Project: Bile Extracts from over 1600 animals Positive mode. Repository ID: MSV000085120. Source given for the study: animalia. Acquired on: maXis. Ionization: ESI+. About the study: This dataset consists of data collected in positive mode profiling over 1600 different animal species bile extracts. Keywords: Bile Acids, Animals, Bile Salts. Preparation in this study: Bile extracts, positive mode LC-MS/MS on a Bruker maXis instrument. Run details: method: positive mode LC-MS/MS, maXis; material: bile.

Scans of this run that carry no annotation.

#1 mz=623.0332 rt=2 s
125.993 6
274.934 4
287.951 5
289.945 9
290.928 5
291.942 3
309.952 3
311.948 3
329.958 4
331.954 12
333.954 4
349.966 3
351.960 11
353.957 4
373.966 4
393.970 21
395.967 4
411.980 4
413.978 14
415.969 12
416.956 4
455.986 19
457.984 7
475.989 19
476.994 3
477.990 33
478.980 5
540.005 100
541.008 10
558.017 35
559.025 4
623.031 90

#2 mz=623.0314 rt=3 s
204.978 4
248.981 3
269.929 4
274.931 4
287.944 4
289.944 7
290.930 3
291.936 3
329.955 4
331.953 11
333.946 4
351.958 7
352.942 4
353.953 3
373.962 4
393.968 21
395.970 4
413.976 13
415.972 13
455.986 20
457.980 7
475.995 20
477.989 35
478.989 4
540.006 100
541.010 11
558.016 30
559.018 4
623.030 95

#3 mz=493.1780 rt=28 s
97.028 3
112.040 2
113.030 4
155.046 3
157.069 3
158.046 15
159.038 2
173.055 4
176.056 8
183.039 2
183.072 2
201.051 66
202.032 3
202.054 5
229.084 5
245.098 6
246.107 2
247.094 100
248.096 10
269.079 2
272.083 3
272.112 2

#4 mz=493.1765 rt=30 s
96.050 3
97.023 5
97.038 3
112.047 4
127.052 3
130.053 7
139.056 3
140.040 4
144.997 3
155.050 6
158.022 4
158.046 33
163.005 4
169.056 3
173.054 9
176.055 11
176.079 3
179.041 4
183.035 3
183.078 7
201.050 80
202.062 6
223.036 3
229.079 3
231.052 3
245.100 16
247.022 3
247.091 100
248.096 9
249.030 4
249.083 4
264.993 3
269.075 4
272.112 4
279.061 3
333.912 3

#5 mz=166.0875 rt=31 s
103.059 90
104.058 10
120.082 100
121.025 5
121.087 10

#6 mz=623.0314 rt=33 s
125.994 4
204.976 3
269.940 6
287.945 6
289.936 8
290.930 4
291.928 3
292.924 3
329.959 3
331.953 14
333.950 5
349.957 3
351.960 9
353.949 5
373.962 4
391.971 4
393.971 27
395.969 6
413.976 15
414.964 3
415.968 13
416.960 4
455.990 20
457.983 6
475.993 20
477.989 41
478.973 5
496.001 3
540.005 100
541.008 13
558.017 35
559.017 4
623.030 80

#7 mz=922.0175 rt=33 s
133.979 3
241.055 4
270.062 3
440.990 3
565.990 5
614.947 4
922.019 100

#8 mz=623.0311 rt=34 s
168.003 4
204.976 4
267.940 3
269.935 6
287.950 5
289.944 9
290.929 4
291.938 4
292.932 6
309.948 4
329.961 5
331.955 12
333.952 4
349.962 4
351.961 10
352.940 4
353.957 6
354.941 3
373.964 5
393.970 29
395.968 4
413.977 17
415.972 15
416.970 3
455.987 24
457.983 5
475.992 23
477.002 3
477.988 39
478.987 5
494.010 3
540.006 100
541.004 13
558.013 31
559.024 3
623.031 87

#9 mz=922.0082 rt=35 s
203.058 4
237.021 5
301.132 4
307.012 4
454.919 5
525.989 6
565.968 7
596.976 4
617.076 4
678.987 5
922.013 100

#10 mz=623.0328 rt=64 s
204.977 4
245.941 3
269.935 4
287.946 5
289.945 7
290.928 4
291.939 4
311.950 3
329.961 4
331.953 12
333.946 4
349.966 3
351.961 10
352.944 4
353.952 5
371.962 4
373.958 4
391.973 4
393.969 23
395.967 4
413.977 15
415.968 13
455.985 19
457.985 8
475.994 26
477.991 36
478.987 5
540.006 100
541.009 12
558.018 29
559.012 4
623.031 87

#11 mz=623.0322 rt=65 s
125.994 3
204.975 4
245.939 4
269.941 5
287.946 4
289.946 7
290.926 4
291.936 6
311.946 4
329.961 4
331.955 15
333.948 5
349.963 4
351.960 11
352.945 4
353.956 7
371.966 3
393.969 27
395.968 6
413.978 16
414.974 3
415.972 15
455.990 22
457.984 7
475.991 23
477.988 39
478.986 4
540.005 100
541.007 14
558.019 38
559.015 4
623.031 92

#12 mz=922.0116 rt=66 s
175.036 2
647.075 2
677.945 2
677.990 3
789.982 3
922.018 100
